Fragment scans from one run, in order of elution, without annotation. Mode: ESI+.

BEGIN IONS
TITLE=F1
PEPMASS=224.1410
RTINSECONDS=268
79.055 8
93.070 28
97.969 6
101.949 15
119.050 8
121.065 22
165.055 100
166.058 13
END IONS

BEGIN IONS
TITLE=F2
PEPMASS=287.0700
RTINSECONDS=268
52.979 16
67.014 12
93.069 16
108.921 12
123.045 22
139.028 14
139.038 100
163.045 13
229.137 19
249.048 30
END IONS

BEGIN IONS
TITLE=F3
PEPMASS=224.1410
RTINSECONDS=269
79.053 9
91.058 4
93.070 31
101.952 15
119.052 6
121.065 27
165.055 100
166.060 10
182.963 5
END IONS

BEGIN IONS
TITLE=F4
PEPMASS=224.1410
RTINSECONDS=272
79.055 9
93.070 35
97.969 14
101.951 19
119.048 6
121.065 29
137.964 6
141.960 7
165.055 100
166.059 11
END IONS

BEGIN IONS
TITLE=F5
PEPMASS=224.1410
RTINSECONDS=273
60.080 4
79.055 10
93.070 35
97.968 10
101.950 20
119.049 6
121.066 36
165.055 100
166.059 11
END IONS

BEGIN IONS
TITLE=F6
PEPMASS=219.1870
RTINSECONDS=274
119.050 6
133.102 5
136.932 22
161.133 7
178.125 6
203.144 100
204.146 17
END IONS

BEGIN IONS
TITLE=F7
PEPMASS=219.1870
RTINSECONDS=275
58.065 7
118.920 11
119.049 25
119.088 5
135.045 7
136.932 63
163.039 13
178.123 30
203.144 100
204.145 18
END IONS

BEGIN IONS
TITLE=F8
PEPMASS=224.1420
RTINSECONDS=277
79.054 7
93.070 32
97.969 12
101.950 19
119.050 6
121.065 26
137.964 4
141.961 5
165.055 100
166.058 8
END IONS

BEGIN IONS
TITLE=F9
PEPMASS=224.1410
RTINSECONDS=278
58.065 6
79.054 7
93.070 28
97.969 10
101.951 16
121.065 25
137.966 5
141.959 6
165.055 100
166.058 11
END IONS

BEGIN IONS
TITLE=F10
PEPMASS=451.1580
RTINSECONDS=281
131.050 75
132.053 8
147.045 100
148.048 10
287.091 15
303.087 45
304.090 9
END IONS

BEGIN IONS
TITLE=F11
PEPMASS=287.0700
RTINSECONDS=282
107.087 14
139.041 69
147.048 14
163.036 14
163.074 100
164.078 16
165.051 37
177.085 13
249.054 21
273.079 36
END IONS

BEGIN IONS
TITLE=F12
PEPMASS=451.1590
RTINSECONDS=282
131.050 71
132.053 6
147.045 100
148.049 11
287.092 16
303.087 43
304.089 7
END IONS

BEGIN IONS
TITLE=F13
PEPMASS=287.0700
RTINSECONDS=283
139.041 27
145.057 12
161.058 10
163.075 100
164.078 15
167.035 14
177.087 28
207.102 12
249.050 11
271.167 8
END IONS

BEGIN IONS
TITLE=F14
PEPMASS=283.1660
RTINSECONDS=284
177.089 100
178.091 10
207.099 22
END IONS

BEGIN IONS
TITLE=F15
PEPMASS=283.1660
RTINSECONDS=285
133.067 7
142.843 6
177.089 100
178.086 8
178.098 5
207.097 30
207.109 10
213.891 4
247.175 5
253.140 4
END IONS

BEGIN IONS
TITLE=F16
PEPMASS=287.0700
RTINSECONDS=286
81.073 18
123.044 42
139.038 100
163.038 17
165.073 22
165.907 18
183.122 18
205.045 25
241.048 26
249.049 63
END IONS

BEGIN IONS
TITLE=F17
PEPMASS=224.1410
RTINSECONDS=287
58.066 6
79.055 7
93.070 30
97.970 8
101.950 16
119.051 6
121.065 28
165.056 100
166.060 10
END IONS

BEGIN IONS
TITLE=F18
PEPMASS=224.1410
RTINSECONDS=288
79.054 13
93.070 34
94.073 5
97.969 7
101.950 24
121.065 29
141.961 7
165.055 100
166.059 8
END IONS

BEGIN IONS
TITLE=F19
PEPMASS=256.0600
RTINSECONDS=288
194.010 100
195.012 12
196.007 9
END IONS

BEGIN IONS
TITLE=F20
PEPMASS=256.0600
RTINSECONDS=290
118.920 8
136.932 87
154.943 6
159.120 5
165.977 6
167.994 5
177.960 7
194.010 100
195.013 11
END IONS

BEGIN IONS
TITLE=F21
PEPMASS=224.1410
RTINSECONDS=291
58.066 4
79.055 7
93.071 37
97.970 5
101.951 23
119.048 7
121.065 27
165.055 100
166.059 12
182.959 4
END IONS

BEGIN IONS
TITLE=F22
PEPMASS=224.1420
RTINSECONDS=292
58.066 5
79.054 10
93.070 34
97.969 5
101.950 16
121.065 27
165.056 100
166.058 6
END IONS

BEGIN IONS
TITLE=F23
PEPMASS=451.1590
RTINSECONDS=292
131.049 54
147.045 100
148.049 11
287.093 19
303.088 36
304.090 8
413.260 8
END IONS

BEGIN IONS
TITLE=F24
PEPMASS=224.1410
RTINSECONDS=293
79.056 6
93.071 35
97.969 8
101.950 16
121.066 27
138.969 4
165.055 100
166.059 14
END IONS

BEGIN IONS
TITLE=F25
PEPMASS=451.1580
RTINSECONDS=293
131.050 63
132.053 5
147.045 100
148.048 7
287.092 11
303.085 44
304.089 6
413.266 4
433.197 6
433.214 5
END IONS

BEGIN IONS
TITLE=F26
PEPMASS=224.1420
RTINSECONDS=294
79.054 8
93.070 29
97.969 7
101.951 14
119.050 6
121.066 37
122.069 5
142.976 6
165.055 100
166.059 15
END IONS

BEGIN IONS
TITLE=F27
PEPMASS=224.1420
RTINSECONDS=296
79.054 7
93.070 26
97.969 6
101.951 15
121.065 31
165.055 100
166.057 13
END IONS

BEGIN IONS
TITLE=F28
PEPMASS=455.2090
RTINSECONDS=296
139.040 100
147.042 22
153.021 9
211.228 7
289.074 11
301.137 6
307.087 7
359.669 7
413.264 35
437.164 21
END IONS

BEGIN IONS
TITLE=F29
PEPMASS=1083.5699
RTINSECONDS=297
497.360 9
574.794 9
625.156 100
626.162 23
END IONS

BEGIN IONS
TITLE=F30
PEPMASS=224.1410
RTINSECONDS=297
79.054 9
93.071 34
97.970 5
101.950 15
119.050 5
121.066 25
122.068 5
165.055 100
166.059 9
192.104 7
END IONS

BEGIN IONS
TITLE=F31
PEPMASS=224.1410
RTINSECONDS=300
79.054 6
91.055 5
93.070 32
101.950 16
121.066 35
165.055 100
166.058 16
END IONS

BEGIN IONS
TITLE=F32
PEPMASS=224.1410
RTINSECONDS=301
79.054 6
93.070 35
101.951 17
121.065 26
165.056 100
166.058 9
END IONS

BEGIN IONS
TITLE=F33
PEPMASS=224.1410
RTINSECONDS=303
58.066 4
79.054 11
93.070 37
94.073 4
97.968 4
101.950 13
121.065 30
165.056 100
166.058 11
END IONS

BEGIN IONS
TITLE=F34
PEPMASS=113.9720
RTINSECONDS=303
58.065 100
59.072 38
69.070 25
77.038 56
77.044 55
85.029 50
90.996 40
99.990 27
107.076 19
113.971 33
END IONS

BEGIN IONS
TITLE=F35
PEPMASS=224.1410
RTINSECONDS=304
79.055 7
93.070 34
97.971 5
101.950 12
121.065 32
165.054 100
166.059 11
END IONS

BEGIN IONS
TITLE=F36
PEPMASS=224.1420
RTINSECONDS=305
79.055 10
93.071 29
101.949 17
119.049 4
121.065 29
165.055 100
166.060 10
END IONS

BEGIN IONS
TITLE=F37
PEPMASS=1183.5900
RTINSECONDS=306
625.157 100
626.159 26
627.166 9
1089.221 7
END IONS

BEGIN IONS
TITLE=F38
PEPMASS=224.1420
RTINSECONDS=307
79.054 9
93.070 32
101.951 20
119.049 4
121.065 29
165.055 100
166.059 9
END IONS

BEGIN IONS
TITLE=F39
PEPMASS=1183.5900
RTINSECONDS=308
453.327 58
525.967 44
625.154 100
709.437 46
862.395 48
867.237 44
923.194 42
1085.080 48
1100.738 74
1168.522 56
END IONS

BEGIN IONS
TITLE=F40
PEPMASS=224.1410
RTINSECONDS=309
58.064 6
79.055 11
93.070 34
101.951 19
119.051 4
121.065 29
142.977 4
165.055 100
166.060 22
END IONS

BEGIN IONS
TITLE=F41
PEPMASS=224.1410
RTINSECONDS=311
79.055 8
93.070 29
101.950 26
119.049 7
121.065 30
137.962 5
165.055 100
166.058 9
182.960 6
187.131 8
END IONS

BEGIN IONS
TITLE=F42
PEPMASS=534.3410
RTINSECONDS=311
104.108 32
184.074 46
498.295 8
516.308 100
517.312 30
518.317 6
END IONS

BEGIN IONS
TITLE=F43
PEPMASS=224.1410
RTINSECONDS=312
79.054 7
91.054 4
93.070 36
101.950 16
121.066 27
165.055 100
166.058 12
182.127 6
186.132 6
187.131 61
END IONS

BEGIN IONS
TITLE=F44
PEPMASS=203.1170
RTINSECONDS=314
113.961 28
115.968 26
121.043 70
122.966 100
124.964 47
146.022 23
147.955 32
150.082 23
165.989 42
166.101 28
END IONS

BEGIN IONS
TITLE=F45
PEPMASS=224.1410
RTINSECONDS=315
79.053 8
93.070 26
101.951 20
119.050 4
121.065 26
165.055 100
166.058 7
END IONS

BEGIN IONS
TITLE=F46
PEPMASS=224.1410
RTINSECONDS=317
79.054 7
93.070 25
97.969 5
101.949 17
119.053 4
121.065 25
165.055 100
166.058 12
END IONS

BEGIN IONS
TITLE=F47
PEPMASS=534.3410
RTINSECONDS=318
104.110 28
131.054 9
184.072 58
239.136 8
417.320 7
495.244 6
503.185 7
516.314 100
517.311 23
518.323 7
END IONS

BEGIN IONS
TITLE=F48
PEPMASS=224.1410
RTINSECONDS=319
60.081 6
79.055 7
91.054 4
93.071 33
94.073 4
101.950 14
119.049 5
121.064 26
165.055 100
166.059 8
END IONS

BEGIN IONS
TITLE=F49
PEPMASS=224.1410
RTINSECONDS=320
79.055 9
93.070 35
101.951 20
119.048 5
121.065 32
165.055 100
166.057 8
END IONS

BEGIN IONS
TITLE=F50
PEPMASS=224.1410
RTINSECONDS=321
79.054 4
91.054 5
93.070 42
101.951 19
119.051 5
121.065 31
165.055 100
166.061 10
END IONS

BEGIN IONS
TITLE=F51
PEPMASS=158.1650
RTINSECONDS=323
57.070 4
102.092 100
103.096 5
117.960 5
END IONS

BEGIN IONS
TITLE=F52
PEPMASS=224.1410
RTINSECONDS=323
79.055 8
93.070 32
101.950 16
121.065 32
165.055 100
166.060 10
207.029 7
207.039 5
208.037 4
END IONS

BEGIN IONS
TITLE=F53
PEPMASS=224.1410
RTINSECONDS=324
58.065 6
79.054 9
93.071 22
101.952 24
121.065 29
165.055 100
166.059 14
207.033 27
208.033 10
209.031 7
END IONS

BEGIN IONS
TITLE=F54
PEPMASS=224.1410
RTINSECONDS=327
79.056 5
93.071 32
97.969 4
101.950 12
119.049 7
121.065 27
165.055 100
166.059 11
185.011 5
END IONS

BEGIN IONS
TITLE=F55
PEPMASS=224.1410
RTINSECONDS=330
79.054 7
93.070 29
100.112 4
101.950 13
119.050 5
121.066 29
165.055 100
166.059 12
END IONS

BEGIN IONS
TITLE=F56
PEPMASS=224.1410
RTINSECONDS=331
58.064 4
79.054 9
83.086 8
93.070 32
100.113 75
101.951 14
121.066 27
143.118 24
165.054 100
166.057 9
END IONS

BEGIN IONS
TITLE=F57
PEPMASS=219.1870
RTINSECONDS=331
92.051 7
118.925 8
119.049 27
135.044 6
136.932 72
163.037 8
178.123 24
178.133 8
203.144 100
204.144 15
END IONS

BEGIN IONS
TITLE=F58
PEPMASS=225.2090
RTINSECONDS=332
83.085 12
100.113 100
101.115 8
143.118 32
165.055 10
END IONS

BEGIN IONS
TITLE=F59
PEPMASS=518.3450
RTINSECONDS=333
104.108 70
184.074 100
185.078 7
335.257 7
500.311 20
501.319 12
END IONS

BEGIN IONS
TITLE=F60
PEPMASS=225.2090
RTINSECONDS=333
83.085 13
93.070 4
100.113 100
101.116 6
101.950 5
121.064 5
143.119 30
165.056 16
END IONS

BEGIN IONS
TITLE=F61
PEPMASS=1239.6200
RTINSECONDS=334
163.060 5
339.090 7
419.328 5
437.333 8
625.157 100
626.160 27
637.410 11
END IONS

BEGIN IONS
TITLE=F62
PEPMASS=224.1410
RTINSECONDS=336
79.055 10
93.070 35
100.113 40
101.950 14
121.064 32
143.120 13
165.055 100
166.059 11
182.963 5
END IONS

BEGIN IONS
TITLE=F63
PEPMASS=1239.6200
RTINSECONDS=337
419.330 12
455.357 14
479.352 15
507.385 16
553.369 13
585.414 17
625.155 100
626.155 11
900.361 11
964.482 14
END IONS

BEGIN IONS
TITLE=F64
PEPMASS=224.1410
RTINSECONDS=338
58.065 5
79.056 5
93.070 25
100.112 25
101.950 12
119.054 4
121.065 27
143.120 9
165.054 100
166.058 9
END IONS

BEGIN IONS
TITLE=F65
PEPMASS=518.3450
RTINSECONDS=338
104.107 60
184.075 100
185.081 5
403.332 6
419.335 6
500.309 17
END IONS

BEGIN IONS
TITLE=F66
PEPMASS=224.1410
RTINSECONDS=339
79.054 12
93.071 27
100.113 21
101.950 17
121.065 24
143.118 6
165.055 100
166.057 10
END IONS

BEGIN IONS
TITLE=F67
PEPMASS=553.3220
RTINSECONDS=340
104.107 28
131.051 11
184.074 100
185.077 11
423.239 27
424.212 7
518.324 21
519.320 9
534.318 14
535.330 5
END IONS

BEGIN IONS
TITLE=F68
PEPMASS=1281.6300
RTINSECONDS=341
339.094 20
435.323 10
489.371 14
625.158 100
626.162 24
627.162 10
679.420 85
680.429 25
681.420 11
683.415 13
END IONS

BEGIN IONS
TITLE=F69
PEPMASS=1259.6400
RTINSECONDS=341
163.060 28
309.081 32
339.091 74
419.332 47
437.340 26
489.373 50
507.383 100
508.388 36
579.407 24
683.408 29
END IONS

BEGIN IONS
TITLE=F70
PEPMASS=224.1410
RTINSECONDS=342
79.054 11
93.071 34
100.111 14
101.949 22
119.048 9
121.065 36
143.118 8
165.055 100
166.060 11
END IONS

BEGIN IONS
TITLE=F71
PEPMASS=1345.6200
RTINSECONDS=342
339.093 48
419.323 42
437.345 78
625.137 47
625.167 84
626.158 54
743.400 100
744.420 90
951.366 38
1239.597 46
END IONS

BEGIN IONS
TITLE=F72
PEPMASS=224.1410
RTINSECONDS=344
79.054 9
93.070 41
100.112 13
101.950 20
119.048 4
121.066 33
165.055 100
166.057 13
END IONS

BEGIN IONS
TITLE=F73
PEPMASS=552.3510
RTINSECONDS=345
86.094 10
104.109 63
184.074 100
383.205 6
424.209 69
425.214 14
426.213 8
518.326 52
519.325 9
534.319 37
END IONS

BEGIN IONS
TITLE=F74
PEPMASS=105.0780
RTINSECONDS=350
64.014 18
66.036 16
77.039 100
79.055 46
88.075 33
103.059 13
END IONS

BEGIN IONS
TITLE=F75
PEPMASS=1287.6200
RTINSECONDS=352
163.057 8
339.093 6
419.333 15
437.347 7
597.410 14
625.158 100
626.166 18
627.175 6
685.407 19
686.420 7
END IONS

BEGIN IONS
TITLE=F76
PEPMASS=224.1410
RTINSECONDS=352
79.053 8
93.071 32
94.074 5
100.112 9
101.949 10
119.049 4
121.065 33
165.055 100
166.059 13
END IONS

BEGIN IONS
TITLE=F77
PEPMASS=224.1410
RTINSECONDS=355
58.067 4
79.055 11
93.070 28
100.113 5
101.951 21
119.051 5
121.065 26
165.055 100
166.059 9
END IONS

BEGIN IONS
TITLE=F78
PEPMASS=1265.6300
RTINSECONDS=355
191.177 8
339.091 12
401.319 8
419.324 7
419.345 12
437.341 13
519.384 8
595.349 7
773.440 8
1265.614 100
END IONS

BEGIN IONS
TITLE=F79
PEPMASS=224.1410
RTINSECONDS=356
58.066 4
79.055 5
93.070 29
100.113 6
101.951 13
119.050 5
121.065 29
165.056 100
166.058 12
END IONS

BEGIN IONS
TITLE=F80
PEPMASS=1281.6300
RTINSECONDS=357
163.067 16
339.085 18
419.325 22
437.343 40
449.348 30
585.396 17
625.153 100
626.170 13
679.412 44
680.419 18
END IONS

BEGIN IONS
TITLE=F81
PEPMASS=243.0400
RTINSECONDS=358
72.045 96
124.089 18
133.053 17
149.029 22
153.978 92
162.078 71
164.039 39
179.065 100
180.069 23
195.059 41
END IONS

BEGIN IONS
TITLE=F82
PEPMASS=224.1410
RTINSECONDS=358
79.054 10
93.069 27
94.075 4
100.112 5
101.951 13
119.050 4
121.065 21
165.055 100
166.060 8
END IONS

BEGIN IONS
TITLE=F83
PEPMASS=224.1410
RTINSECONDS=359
79.054 10
93.071 27
100.113 8
101.950 16
119.050 5
121.065 27
165.055 100
166.057 8
END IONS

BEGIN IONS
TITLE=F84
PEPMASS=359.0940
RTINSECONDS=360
326.035 5
328.057 57
329.026 5
329.062 10
344.052 100
345.055 22
346.062 6
END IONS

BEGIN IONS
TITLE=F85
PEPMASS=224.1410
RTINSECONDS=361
79.054 8
93.070 31
100.112 6
101.951 19
119.050 5
121.065 29
165.055 100
166.058 9
END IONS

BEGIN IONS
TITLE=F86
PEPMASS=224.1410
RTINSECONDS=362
79.054 8
93.071 30
100.111 5
101.950 16
119.048 5
121.065 30
165.056 100
166.058 11
END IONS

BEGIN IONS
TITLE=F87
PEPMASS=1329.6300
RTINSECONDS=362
131.053 14
479.351 6
625.156 100
626.163 31
727.420 71
728.422 44
729.423 14
END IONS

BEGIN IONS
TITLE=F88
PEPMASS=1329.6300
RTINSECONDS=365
123.116 7
405.312 9
423.324 8
535.371 16
553.396 11
554.387 9
625.158 100
727.418 52
728.421 14
729.430 30
END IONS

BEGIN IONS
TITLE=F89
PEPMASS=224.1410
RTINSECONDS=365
79.054 7
93.070 39
100.113 4
101.950 19
121.066 25
138.970 6
165.056 100
166.059 13
182.964 5
END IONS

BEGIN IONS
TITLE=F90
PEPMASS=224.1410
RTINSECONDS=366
58.067 5
60.081 4
79.055 7
93.071 26
101.951 15
119.047 6
121.065 30
165.055 100
166.059 8
182.963 4
END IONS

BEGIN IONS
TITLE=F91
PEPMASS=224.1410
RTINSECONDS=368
58.065 4
79.055 10
93.070 36
100.111 5
101.950 19
119.050 5
121.066 25
165.055 100
166.059 11
END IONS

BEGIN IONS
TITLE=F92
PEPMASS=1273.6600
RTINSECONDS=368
163.060 38
309.081 40
339.093 100
423.327 24
435.327 60
453.337 62
535.381 49
553.392 62
554.397 26
729.417 26
END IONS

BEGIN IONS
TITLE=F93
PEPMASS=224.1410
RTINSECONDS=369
79.055 5
93.071 31
100.112 7
101.950 19
119.048 8
121.065 25
165.054 100
166.061 8
END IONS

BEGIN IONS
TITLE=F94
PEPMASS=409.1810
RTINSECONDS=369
135.118 84
255.102 94
255.218 100
269.217 71
288.042 81
301.087 70
301.140 97
309.055 82
310.259 94
311.123 70
END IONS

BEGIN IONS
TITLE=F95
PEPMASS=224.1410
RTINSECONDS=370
58.064 4
79.054 5
93.070 34
94.074 5
101.950 14
121.065 32
165.056 100
166.057 10
END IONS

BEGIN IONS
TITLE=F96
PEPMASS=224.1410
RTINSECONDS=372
58.065 4
79.055 8
93.071 32
100.113 6
101.950 12
119.050 5
121.065 23
165.056 100
166.059 12
END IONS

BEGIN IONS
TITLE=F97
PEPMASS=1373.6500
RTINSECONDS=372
163.062 41
339.091 57
406.315 28
435.329 74
436.330 30
453.334 100
471.346 35
601.387 63
619.394 37
620.411 32
END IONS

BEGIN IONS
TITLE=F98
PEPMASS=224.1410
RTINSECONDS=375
79.054 7
91.057 6
93.070 39
100.112 6
101.950 15
121.065 28
122.069 4
165.055 100
166.061 8
END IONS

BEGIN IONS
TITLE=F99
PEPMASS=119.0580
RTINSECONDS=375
65.038 4
77.039 16
91.055 100
92.058 9
END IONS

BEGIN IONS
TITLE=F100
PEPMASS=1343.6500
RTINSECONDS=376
339.091 34
435.328 67
453.335 100
471.347 36
583.378 50
601.386 100
602.390 35
619.399 42
625.157 59
741.435 37
END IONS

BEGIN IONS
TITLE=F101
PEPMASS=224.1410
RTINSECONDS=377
79.054 8
91.053 5
93.070 32
100.112 7
101.951 17
119.049 6
121.066 26
122.069 4
165.055 100
166.058 7
END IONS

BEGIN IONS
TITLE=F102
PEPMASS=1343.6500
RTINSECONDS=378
339.094 13
418.307 13
435.323 13
437.346 14
453.343 15
575.375 14
625.157 100
626.172 20
741.433 35
742.436 18
END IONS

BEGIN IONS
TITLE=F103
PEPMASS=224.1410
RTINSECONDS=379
60.081 4
79.055 5
93.070 30
101.951 11
119.049 6
121.065 25
165.055 100
166.058 9
END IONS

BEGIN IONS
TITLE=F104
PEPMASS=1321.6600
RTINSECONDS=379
163.062 36
339.096 41
435.325 66
453.338 100
471.346 28
535.369 33
553.393 52
571.395 28
601.389 39
602.390 31
END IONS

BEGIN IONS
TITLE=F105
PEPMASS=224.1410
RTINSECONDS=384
58.065 5
79.054 7
91.055 4
93.070 37
101.950 15
119.049 8
121.066 37
165.055 100
166.058 9
END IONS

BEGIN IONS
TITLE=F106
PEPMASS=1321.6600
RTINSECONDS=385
339.092 38
417.316 29
435.327 71
436.328 30
453.337 100
454.339 33
583.376 37
601.387 95
602.389 35
619.396 38
END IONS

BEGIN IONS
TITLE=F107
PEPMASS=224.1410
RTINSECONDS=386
79.053 7
93.071 28
101.951 18
121.066 31
165.055 100
166.059 11
END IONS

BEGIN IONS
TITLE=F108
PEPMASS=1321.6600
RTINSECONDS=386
163.056 24
339.093 81
417.311 33
435.325 100
453.334 71
471.130 31
583.382 50
601.386 95
619.400 49
777.420 37
END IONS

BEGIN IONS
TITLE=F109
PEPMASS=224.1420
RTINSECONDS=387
79.054 8
93.071 32
101.951 12
121.065 26
165.056 100
166.057 10
END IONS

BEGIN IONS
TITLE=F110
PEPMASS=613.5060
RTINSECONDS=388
227.159 18
241.193 20
259.202 28
261.223 29
335.259 88
337.275 35
539.450 18
595.471 100
596.479 57
597.476 19
END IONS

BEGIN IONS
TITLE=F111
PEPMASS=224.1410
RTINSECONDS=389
79.056 8
93.070 34
101.951 16
119.049 5
121.065 31
165.055 100
166.059 7
END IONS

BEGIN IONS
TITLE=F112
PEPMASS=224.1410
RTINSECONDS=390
58.065 5
79.056 5
93.070 32
100.112 6
101.951 12
121.065 31
165.055 100
166.058 10
END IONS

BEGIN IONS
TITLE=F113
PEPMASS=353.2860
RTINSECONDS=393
81.071 24
109.099 15
121.102 13
135.116 21
149.136 14
159.118 17
173.135 15
243.210 21
261.222 100
262.222 21
END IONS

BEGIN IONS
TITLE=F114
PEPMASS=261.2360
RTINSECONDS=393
95.085 16
119.051 45
121.100 17
135.117 11
136.931 100
156.980 13
205.002 14
219.175 30
226.253 12
243.203 28
END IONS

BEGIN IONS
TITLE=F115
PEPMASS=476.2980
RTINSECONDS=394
261.222 7
304.264 9
335.258 100
336.261 28
458.266 11
END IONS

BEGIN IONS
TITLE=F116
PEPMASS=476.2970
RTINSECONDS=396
261.223 6
304.262 18
335.257 100
336.247 4
336.262 18
458.265 8
END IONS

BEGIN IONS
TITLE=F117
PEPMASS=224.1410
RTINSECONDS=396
79.055 8
93.071 35
101.951 11
121.065 31
165.055 100
166.057 9
END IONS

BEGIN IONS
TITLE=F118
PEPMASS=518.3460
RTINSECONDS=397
104.108 62
105.111 4
184.074 100
185.077 6
500.314 26
501.317 7
END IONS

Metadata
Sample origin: Camellia sinensis
Run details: material: green tea
Data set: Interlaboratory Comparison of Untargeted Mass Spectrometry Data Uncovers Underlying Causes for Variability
